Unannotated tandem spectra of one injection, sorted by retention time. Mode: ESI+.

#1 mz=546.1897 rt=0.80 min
239.1063: 100; 179.0487: 40; 308.0914: 36; 162.0222: 25; 76.0219: 20
233.0595: 11; 144.0114: 5; 130.0501: 4; 84.0446: 3

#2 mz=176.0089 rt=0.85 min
116.0054: 100; 107.0001: 79; 137.0019: 14; 146.0071: 13; 97.9946: 10
125.0104: 7; 159.0768: 4; 150.9514: 4

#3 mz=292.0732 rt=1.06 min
159.0281: 100; 160.0322: 82; 292.0740: 17; 85.0286: 5

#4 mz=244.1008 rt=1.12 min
120.0809: 100; 166.0864: 66; 203.0530: 44; 143.9235: 3

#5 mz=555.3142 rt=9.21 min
148.0042: 100; 413.2675: 21; 538.2831: 18; 395.2564: 16; 520.2722: 13
484.2502: 7; 59.0050: 4; 90.0879: 4

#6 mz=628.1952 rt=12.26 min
355.0706: 100; 223.0640: 60; 285.0102: 54; 91.0575: 48; 73.0472: 47
371.1019: 38; 299.0621: 33; 225.0433: 24; 359.0283: 16; 149.0450: 13
281.0515: 11; 429.0899: 9; 297.0833: 9; 167.0559: 8; 268.9787: 8
341.0181: 5; 114.0735: 4; 227.0226: 4; 373.0810: 4; 75.0264: 3

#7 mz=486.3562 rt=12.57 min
486.3555: 100; 374.2289: 20; 283.0697: 19; 167.0708: 6; 195.0652: 6
121.0638: 3; 224.9109: 3; 139.9714: 3; 192.9721: 3; 177.9081: 3
128.9772: 3; 58.9968: 3; 81.9071: 3

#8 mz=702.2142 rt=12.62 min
355.0701: 100; 73.0472: 86; 91.0576: 81; 285.0102: 69; 299.0619: 68
223.0640: 57; 359.0280: 44; 226.9516: 41; 371.1030: 37; 225.0435: 37
167.0555: 27; 149.0450: 25; 429.0882: 22; 158.9646: 21; 297.0834: 16
90.9768: 15; 281.0517: 14; 114.0735: 12; 227.0238: 9; 445.1212: 7
268.9788: 7; 341.0177: 6; 373.0815: 6; 221.0841: 5; 648.0378: 4
548.1229: 4; 75.0263: 4; 627.0623: 4

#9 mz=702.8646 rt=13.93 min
226.9519: 100; 158.9644: 66; 90.9768: 58; 362.9257: 15

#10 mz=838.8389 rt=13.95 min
226.9519: 100; 158.9644: 58; 90.9768: 46; 362.9267: 15; 430.9135: 5

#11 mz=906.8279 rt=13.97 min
226.9518: 100; 158.9643: 46; 90.9768: 35; 362.9266: 11; 430.9145: 6

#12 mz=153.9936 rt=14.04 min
101.0112: 100; 90.0008: 62; 113.0167: 34; 89.0021: 33; 112.9669: 26
92.0061: 21; 119.9572: 20; 71.9406: 15; 112.0181: 15; 117.9596: 14
99.0061: 13; 137.9678: 11; 80.9956: 10; 142.9732: 8; 98.0074: 7
135.9703: 7; 110.0164: 7; 118.9599: 5; 79.9969: 4; 140.9756: 4

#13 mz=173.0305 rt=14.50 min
150.0144: 100; 122.0194: 54; 132.0038: 54; 99.0034: 8; 131.9299: 6
173.0305: 6; 104.0088: 5; 149.9407: 5; 113.9638: 4; 98.9846: 3

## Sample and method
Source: Mus musculus
Acquired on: Q Exactive
Preparation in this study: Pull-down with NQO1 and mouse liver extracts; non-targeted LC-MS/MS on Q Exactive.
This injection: material: liver extract
Study: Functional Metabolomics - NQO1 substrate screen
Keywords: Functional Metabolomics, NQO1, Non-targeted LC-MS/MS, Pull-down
